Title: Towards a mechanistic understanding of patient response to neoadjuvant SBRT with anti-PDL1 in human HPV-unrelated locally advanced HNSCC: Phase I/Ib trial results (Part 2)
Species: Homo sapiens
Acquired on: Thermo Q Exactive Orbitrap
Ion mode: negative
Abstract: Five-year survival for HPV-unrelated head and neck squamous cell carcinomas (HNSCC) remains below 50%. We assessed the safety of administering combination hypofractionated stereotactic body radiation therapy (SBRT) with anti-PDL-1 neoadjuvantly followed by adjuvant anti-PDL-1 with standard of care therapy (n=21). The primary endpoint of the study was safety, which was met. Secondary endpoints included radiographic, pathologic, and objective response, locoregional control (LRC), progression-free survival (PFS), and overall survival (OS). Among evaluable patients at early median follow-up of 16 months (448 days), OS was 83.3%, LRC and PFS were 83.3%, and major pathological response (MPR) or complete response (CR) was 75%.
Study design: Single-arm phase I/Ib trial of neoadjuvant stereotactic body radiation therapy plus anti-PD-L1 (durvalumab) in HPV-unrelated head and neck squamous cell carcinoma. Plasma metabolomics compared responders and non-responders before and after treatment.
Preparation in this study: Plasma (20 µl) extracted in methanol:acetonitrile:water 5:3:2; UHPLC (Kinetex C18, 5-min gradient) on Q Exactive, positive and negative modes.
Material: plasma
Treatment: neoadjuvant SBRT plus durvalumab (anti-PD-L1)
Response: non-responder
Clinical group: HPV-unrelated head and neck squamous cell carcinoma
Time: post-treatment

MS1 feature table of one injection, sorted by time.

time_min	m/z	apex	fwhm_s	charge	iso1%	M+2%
3.78	158.071	4.5e4	3	-	-	-
3.78	80.024	4.4e4	3	-	-	-
3.78	299.803	4.0e4	3	-	-	-
3.78	281.249	3.8e4	7	-	-	-
3.78	175.098	3.8e4	3	-	-	-
3.78	290.776	3.3e4	3	-	-	-
3.78	234.920	3.3e4	4	-	-	-
3.78	482.254	3.1e4	2	-	-	-
3.78	138.018	3.1e4	7	-	-	-
3.78	176.082	2.8e4	2	-	-	-
3.78	243.100	2.7e4	1	-	-	-
3.78	227.129	2.6e4	2	-	-	-
3.78	199.097	2.6e4	6	-	-	-
3.78	215.092	2.5e4	7	-	-	-
3.78	151.039	2.2e4	3	-	-	-
3.78	183.102	1.9e4	3	-	-	-
3.78	231.087	1.9e4	2	-	-	-
3.79	242.176	1.7e5	2	-	-	-
3.79	171.102	1.1e5	6	-	-	-
3.79	73.028	1.0e5	13	-	-	-
3.79	295.807	9.3e4	3	-	-	-
3.79	243.160	9.2e4	2	-	-	-
3.79	221.121	8.5e4	18	-	-	-
3.79	174.953	8.3e4	4	-	-	-
3.79	240.160	6.6e4	3	-	-	-
3.79	131.070	6.2e4	4	-	-	-
3.79	231.123	5.4e4	7	-	-	-
3.79	229.144	4.8e4	3	-	-	-
3.79	145.086	3.7e4	6	-	-	-
3.79	315.181	3.3e4	2	-	-	-
3.79	269.176	3.2e4	2	-	-	-
3.79	257.176	2.7e4	4	-	-	-
3.79	164.082	2.5e4	9	-	-	-
3.79	229.108	2.3e4	3	-	-	-
3.79	273.171	2.0e4	5	-	-	-
3.79	243.124	1.9e4	6	-	-	-
3.79	180.940	5.9e4	2	-	-	-
3.79	185.117	4.0e4	5	-	-	-
3.79	130.086	3.9e4	5	-	-	-
3.79	142.980	3.6e4	2	-	-	-
3.79	293.176	3.6e4	2	-	-	-
3.79	145.032	3.1e4	6	-	-	-
3.79	174.991	2.9e4	3	-	-	-
3.79	199.133	2.6e4	3	-	-	-
3.79	292.900	2.5e4	3	-	-	-
3.79	271.192	2.5e4	4	-	-	-
3.79	147.945	2.3e4	3	-	-	-
3.79	237.915	2.1e4	4	-	-	-
3.79	308.956	1.9e4	8	-	-	-
3.79	221.067	1.8e4	11	-	-	-
3.80	176.948	1.8e5	5	-	-	-
3.80	283.192	9.7e4	2	-	-	-
3.80	282.207	9.6e4	2	-	-	-
3.80	173.117	8.8e4	4	-	-	-
3.80	159.102	6.1e4	4	-	-	-
3.80	285.207	4.3e4	2	-	-	-
3.80	160.976	3.2e4	3	-	-	-
3.80	112.936	3.1e4	5	-	-	-
3.80	215.165	2.8e4	4	-	-	-
3.80	99.007	2.7e4	31	-	-	-
3.80	124.965	2.7e4	2	-	-	-
3.80	88.039	2.6e4	5	-	-	-
3.80	213.149	2.4e4	2	-	-	-
3.80	156.000	2.1e4	8	-	-	-
3.80	241.217	1.8e4	14	-	-	-
3.80	142.050	1.5e4	3	-	-	-
3.81	187.133	8.3e4	5	-	-	-
3.81	540.331	6.5e4	4	1	25	-
3.81	307.958	3.5e4	7	-	-	-
3.81	98.954	2.9e4	4	-	-	-
3.81	401.291	1.9e4	4	-	-	-
3.81	253.217	1.9e4	5	-	-	-
3.81	201.957	1.8e4	4	-	-	-
3.81	118.941	1.8e4	4	-	-	-
3.81	236.916	1.1e5	4	-	-	-
3.81	347.003	8.2e4	16	-	-	-
3.81	156.996	4.7e4	4	-	-	-
3.81	526.315	4.2e4	4	-	-	-
3.81	348.997	3.6e4	9	-	-	-
3.81	198.904	3.3e4	11	-	-	-
3.81	161.889	3.1e4	4	-	-	-
3.81	227.201	3.0e4	12	-	-	-
3.81	162.888	2.6e4	2	-	-	-
3.81	246.939	2.6e4	7	-	-	-
3.81	243.196	2.6e4	4	-	-	-
3.81	229.180	2.6e4	5	-	-	-
3.81	346.056	2.5e4	12	-	-	-
3.81	285.989	2.1e4	5	-	-	-
3.81	259.191	2.0e4	5	-	-	-
3.81	93.000	1.8e4	11	-	-	-
3.81	158.889	1.7e4	2	-	-	-
3.81	293.943	1.5e4	9	-	-	-
3.81	313.238	1.5e4	2	-	-	-
3.81	97.974	1.4e4	2	-	-	-
3.82	157.122	2.1e5	6	1	9	-
3.82	582.378	1.5e5	6	1	30	-
3.82	238.911	1.2e5	5	-	-	-
3.82	76.969	1.2e5	24	-	-	-
3.82	580.326	7.9e4	5	1	29	-
3.82	204.903	5.3e4	11	-	-	-
3.82	306.961	5.2e4	6	-	-	-
3.82	196.885	5.0e4	5	-	-	-
3.82	201.149	4.4e4	5	-	-	-
3.82	164.888	4.1e4	4	-	-	-
3.82	346.993	3.5e4	24	-	-	-
3.82	376.226	3.3e4	5	-	-	-
3.82	217.144	2.9e4	5	-	-	-
3.82	299.958	2.8e4	10	-	-	-
3.82	239.911	2.3e4	4	-	-	-
3.82	203.904	1.9e4	10	-	-	-
3.82	166.890	1.7e4	5	-	-	-
3.82	161.008	1.4e4	8	-	-	-
3.82	118.997	1.2e4	9	-	-	-
3.82	231.160	4.0e4	5	-	-	-
3.82	316.890	2.7e4	9	-	-	-
3.82	245.175	2.4e4	6	-	-	-
3.82	206.905	2.0e4	9	-	-	-
3.82	163.889	1.9e4	5	-	-	-
3.82	273.010	1.4e4	2	-	-	-
3.83	171.138	7.4e4	13	-	-	-
3.83	172.997	2.5e4	6	-	-	-
3.83	203.947	1.4e4	2	-	-	-
3.83	231.087	1.3e4	5	-	-	-
3.84	568.362	1.8e5	6	1	31	-
3.84	348.001	1.2e5	20	-	-	-
3.84	236.870	4.6e4	18	-	-	-
3.84	202.902	3.6e4	5	-	-	-
3.84	178.944	1.3e5	6	-	-	-
3.84	199.896	1.3e5	3	-	-	-
3.84	378.241	1.2e5	6	-	-	-
3.84	299.099	9.7e4	12	-	-	-
3.84	237.871	8.8e4	24	-	-	-
3.84	584.357	8.6e4	5	1	39	-
3.84	277.874	8.6e4	4	-	-	-
3.84	278.870	8.3e4	4	-	-	-
3.84	239.871	5.6e4	15	-	-	-
3.84	240.907	4.9e4	4	-	-	-
3.84	593.479	4.4e4	4	-	-	-
3.84	818.554	4.2e4	5	1	39	-
3.84	201.904	3.6e4	11	-	-	-
3.84	356.847	2.9e4	3	-	-	-
3.84	241.074	2.7e4	13	-	-	-
3.84	273.207	2.5e4	4	-	-	-
3.84	287.223	2.4e4	5	-	-	-
3.84	763.560	2.1e4	4	-	-	-
3.84	262.819	2.0e4	10	-	-	-
3.84	294.812	2.0e4	15	-	-	-
3.84	99.970	1.8e4	4	-	-	-
3.84	885.547	1.4e4	5	-	-	-
3.84	334.797	1.2e4	13	-	-	-
3.84	112.011	1.2e4	11	-	-	-
3.84	141.066	1.2e4	2	-	-	-
3.84	482.254	1.2e4	2	-	-	-
3.85	200.892	1.8e5	3	-	-	-
3.85	240.870	1.3e5	21	-	-	-
3.85	271.228	4.9e4	5	-	-	-
3.85	133.013	4.2e4	11	-	-	-
3.85	201.892	3.3e4	2	-	-	-
3.85	269.212	1.9e4	5	-	-	-
3.85	229.108	1.5e4	2	-	-	-
3.85	174.933	1.5e4	3	-	-	-
3.85	558.333	1.4e4	3	-	-	-
3.85	256.820	1.2e4	7	-	-	-
3.86	234.872	7.6e4	16	-	-	-
3.86	85.028	5.3e4	26	-	-	-
3.86	150.888	3.6e4	6	-	-	-
3.86	299.044	2.9e4	10	-	-	-
3.86	118.898	2.8e4	8	-	-	-
3.86	340.796	2.2e4	14	-	-	-
3.86	595.494	1.7e4	5	-	-	-
3.86	151.039	1.7e4	19	-	-	-
3.86	248.973	1.4e4	4	-	-	-
3.86	573.451	1.2e4	7	-	-	-
3.86	120.895	1.1e4	7	-	-	-
3.86	173.008	9.4e4	13	-	-	-
3.86	238.870	9.4e4	21	-	-	-
3.86	147.029	5.3e4	11	-	-	-
3.86	242.872	4.8e4	18	-	-	-
3.86	143.914	3.3e4	8	-	-	-
3.86	171.910	2.7e4	7	-	-	-
3.86	185.154	2.4e4	7	-	-	-
3.86	379.245	2.3e4	4	-	-	-
3.86	604.362	1.8e4	5	-	-	-
3.86	259.819	1.4e4	3	-	-	-
3.86	716.265	1.3e4	3	-	-	-
3.86	153.066	1.1e4	3	-	-	-
3.87	590.346	2.2e4	5	-	-	-
3.87	310.855	1.2e4	4	-	-	-
3.87	306.857	1.2e4	5	-	-	-
3.88	162.019	1.6e4	17	-	-	-
3.88	142.978	9.4e3	2	-	-	-
3.88	414.887	1.5e4	7	-	-	-
3.88	108.038	1.0e4	15	-	-	-
3.89	256.846	1.9e4	18	-	-	-
3.89	493.389	1.4e4	2	-	-	-
3.89	160.062	1.2e4	4	-	-	-
3.90	129.018	6.2e4	13	-	-	-
3.90	196.894	5.0e4	8	-	-	-
3.90	338.795	1.6e4	13	-	-	-
3.90	339.796	1.4e4	8	-	-	-
3.90	337.796	1.3e4	14	-	-	-
3.91	193.023	1.1e5	13	1	7	-
3.91	202.928	2.7e4	9	-	-	-
3.91	184.985	9.6e3	6	-	-	-
3.91	217.072	9.2e3	4	-	-	-
3.92	290.945	1.3e5	9	1	12	11
3.92	95.979	7.5e4	31	-	-	-
3.92	244.939	4.2e4	10	-	-	-
3.92	440.860	3.7e4	24	-	-	-
3.92	240.076	3.1e4	11	-	-	-
3.92	218.852	2.7e4	10	-	-	-
3.92	176.935	1.9e4	16	-	-	-
3.92	138.895	1.7e4	9	-	-	-
3.92	66.010	1.7e4	16	-	-	-
3.92	149.060	1.4e4	18	-	-	-
3.92	372.808	1.4e4	6	-	-	-
3.92	288.950	1.2e4	3	-	-	-
3.92	112.998	1.1e4	3	-	-	-
3.92	310.979	9.6e3	7	-	-	-
3.92	116.981	9.3e3	4	-	-	-
3.92	222.124	7.5e3	2	-	-	-
3.92	78.958	1.1e5	16	-	-	-
3.92	138.889	6.6e4	13	-	-	-
3.92	294.993	5.3e4	9	-	-	-
3.92	199.170	2.7e4	13	-	-	-
3.92	200.949	2.7e4	11	-	-	-
3.92	185.954	1.9e4	8	-	-	-
3.92	80.010	1.7e4	14	-	-	-
3.92	264.952	1.2e4	12	-	-	-
3.92	412.886	1.1e4	5	-	-	-
3.92	215.092	1.0e4	2	-	-	-
3.92	201.089	9.4e3	4	-	-	-
3.93	140.964	3.2e4	8	-	-	-
3.93	161.099	3.0e4	11	-	-	-
3.93	156.959	1.9e4	10	-	-	-
3.93	125.054	1.8e4	26	-	-	-
3.93	244.931	1.3e4	3	-	-	-
3.93	180.841	1.2e4	8	-	-	-
3.93	182.959	1.2e4	5	-	-	-
3.93	237.089	9.1e3	9	-	-	-
3.93	380.257	8.9e3	3	-	-	-
3.93	131.016	8.5e3	6	-	-	-
3.93	442.017	7.7e3	3	-	-	-
3.94	184.954	1.7e5	9	-	-	-
3.94	285.083	9.6e4	17	-	-	-
3.94	119.060	6.1e4	26	-	-	-
3.94	234.819	4.7e4	6	-	-	-
3.94	214.859	4.2e4	11	-	-	-
3.94	568.772	3.6e4	26	-	-	-
3.94	292.837	3.4e4	8	-	-	-
3.94	316.779	2.2e4	8	-	-	-
3.94	273.942	2.1e4	9	-	-	-
3.94	318.899	1.7e4	7	-	-	-
3.94	236.817	1.4e4	5	-	-	-
3.94	260.818	1.4e4	12	-	-	-
3.94	167.019	1.3e4	11	-	-	-
3.95	293.997	1.7e4	9	-	-	-
3.95	199.850	1.2e4	8	-	-	-
3.95	200.858	1.0e4	8	-	-	-
3.95	142.978	1.0e4	3	-	-	-
3.95	285.942	9.7e3	2	-	-	-
3.96	217.853	9.7e4	11	-	-	-
3.96	329.030	2.5e4	37	-	-	-
3.96	125.899	1.4e4	8	-	-	-
3.96	147.019	9.5e3	6	-	-	-
3.96	141.984	8.0e3	4	-	-	-
3.96	115.006	4.1e4	28	-	-	-
3.96	632.172	9.5e3	6	-	-	-
3.98	442.016	9.7e3	6	-	-	-
3.98	336.795	8.2e3	2	-	-	-
3.98	312.927	2.1e4	21	-	-	-
3.98	123.007	8.2e3	5	-	-	-
3.99	398.849	1.3e4	8	-	-	-
3.99	232.979	1.1e4	28	-	-	-
4.00	174.933	7.4e3	4	-	-	-
4.01	136.897	3.6e4	8	-	-	-
4.01	434.724	1.5e4	21	-	-	-
4.01	129.044	1.4e4	21	-	-	-
4.01	178.843	1.2e4	8	-	-	-
4.01	196.062	1.1e4	15	-	-	-
4.01	230.104	9.3e3	4	-	-	-
4.01	342.798	7.3e3	6	-	-	-
4.02	105.044	1.9e5	27	-	-	-
4.02	162.066	6.5e4	18	-	-	-
4.02	115.029	3.1e4	23	-	-	-
4.02	207.105	2.9e4	22	-	-	-
4.02	505.988	2.8e4	28	-	-	-
4.02	191.093	2.0e4	15	-	-	-
4.02	190.888	1.6e4	24	-	-	-
4.02	117.003	1.5e4	31	-	-	-
4.02	96.983	1.3e4	7	-	-	-
4.02	123.066	1.2e4	13	-	-	-
4.02	210.925	1.0e4	9	-	-	-
4.02	215.093	1.0e4	7	-	-	-
4.02	176.894	8.3e3	3	-	-	-
4.02	239.105	7.4e3	5	-	-	-
4.02	131.035	1.1e5	16	-	-	-
4.02	117.044	2.8e4	20	-	-	-
4.02	219.088	1.2e4	16	-	-	-
4.02	200.057	1.1e4	12	-	-	-
4.02	170.046	1.0e4	6	-	-	-
4.02	155.107	9.1e3	6	-	-	-
4.03	426.022	4.0e4	29	-	-	-
4.03	197.082	8.1e3	4	-	-	-
4.04	155.035	1.2e4	16	-	-	-
4.04	184.874	9.4e3	8	-	-	-
4.04	192.911	5.7e4	19	-	-	-
4.04	115.990	1.7e4	28	-	-	-
4.04	250.975	8.9e3	5	-	-	-
4.04	211.073	8.6e3	2	-	-	-
4.05	195.905	1.7e5	19	-	-	-
4.05	92.032	5.4e4	28	-	-	-
4.05	129.018	2.4e4	16	-	-	-
4.05	131.043	1.8e4	17	-	-	-
4.05	143.035	1.8e4	23	-	-	-
4.05	273.883	1.5e4	9	-	-	-
4.05	204.088	1.4e4	16	-	-	-
4.05	119.043	1.4e4	20	-	-	-
4.05	154.927	1.3e4	21	-	-	-
4.05	110.071	1.2e4	20	-	-	-
4.05	199.062	1.2e4	14	-	-	-
4.05	220.083	1.1e4	7	-	-	-
4.05	103.029	1.1e4	19	-	-	-
4.06	123.055	2.1e5	30	1	7	-
4.06	138.909	4.0e4	24	-	-	-
4.06	107.037	3.0e4	16	-	-	-
4.06	169.011	1.4e4	17	-	-	-
4.06	207.088	1.3e4	14	-	-	-
4.06	176.082	1.3e4	22	-	-	-
4.06	134.054	1.1e4	3	-	-	-
4.06	164.977	1.1e4	6	-	-	-
4.06	184.889	9.5e3	22	-	-	-
4.06	214.004	9.2e3	8	-	-	-
4.06	163.050	8.7e3	3	-	-	-
4.06	181.009	2.2e4	8	-	-	-
4.06	246.981	8.4e3	4	-	-	-
4.07	156.920	5.1e4	22	-	-	-
4.07	96.044	2.2e4	30	-	-	-
4.07	259.007	2.2e4	16	-	-	-
4.07	180.925	2.0e4	7	-	-	-
4.07	168.077	1.8e4	15	-	-	-
4.07	76.957	1.7e4	14	-	-	-
4.07	270.960	1.5e4	10	-	-	-
4.07	178.972	1.2e4	21	-	-	-
4.08	99.005	1.1e5	21	-	-	-
4.08	272.883	6.9e4	18	-	-	-
4.08	234.983	2.4e4	12	-	-	-
4.08	295.004	2.2e4	5	-	-	-
4.08	178.902	2.2e4	11	-	-	-
4.08	188.938	1.9e4	8	-	-	-
4.08	216.088	1.9e4	16	-	-	-
4.08	169.051	1.4e4	22	-	-	-
4.08	222.936	1.1e4	5	-	-	-
4.08	196.868	1.0e4	8	-	-	-
4.08	187.888	1.0e4	22	-	-	-
4.08	213.001	1.2e5	16	-	-	-
4.08	102.955	8.3e4	13	-	-	-
4.08	100.984	6.9e4	21	-	-	-
4.08	133.039	6.5e4	17	-	-	-
4.08	166.993	4.8e4	10	-	-	-
4.08	162.959	4.5e4	8	-	-	-
4.08	190.954	4.4e4	8	-	-	-
4.08	206.897	3.7e4	9	-	-	-
4.08	74.960	3.7e4	15	-	-	-
4.08	280.989	3.6e4	9	-	-	-
4.08	116.971	3.1e4	10	-	-	-
4.08	164.956	3.0e4	13	-	-	-
4.08	254.961	2.5e4	14	-	-	-
4.08	92.927	2.2e4	19	-	-	-
4.08	194.988	1.7e4	9	-	-	-
4.08	174.886	1.7e4	20	-	-	-
4.08	207.945	1.6e4	29	-	-	-
4.08	228.088	1.4e4	16	-	-	-
4.08	178.962	1.2e4	14	-	-	-
4.08	93.021	1.1e4	18	-	-	-
4.08	273.023	1.0e4	3	-	-	-
4.08	142.948	9.8e3	7	-	-	-
4.08	111.038	8.9e3	8	-	-	-
4.08	246.939	6.8e3	4	-	-	-
4.09	248.978	2.2e4	20	-	-	-
4.09	220.913	1.8e4	11	-	-	-
4.09	228.931	1.6e4	7	-	-	-
4.09	188.057	1.2e4	18	-	-	-
4.09	217.072	1.0e4	11	-	-	-
4.09	256.926	9.9e3	3	-	-	-
4.09	176.057	9.8e3	8	-	-	-
4.10	232.965	2.8e4	7	-	-	-
4.10	204.970	2.7e4	7	-	-	-
4.10	184.949	2.6e4	10	-	-	-
4.10	84.021	1.8e4	28	-	-	-
4.10	146.054	1.8e4	20	-	-	-
4.10	118.941	1.4e4	16	-	-	-
4.10	142.974	1.3e4	10	-	-	-
4.10	122.966	1.3e4	14	-	-	-
4.10	208.920	1.2e4	13	-	-	-
4.10	92.013	1.2e4	15	-	-	-
4.10	118.968	1.1e4	8	-	-	-
4.10	172.070	1.1e4	5	-	-	-
4.10	123.038	1.0e4	5	-	-	-
4.10	164.963	8.9e3	16	-	-	-
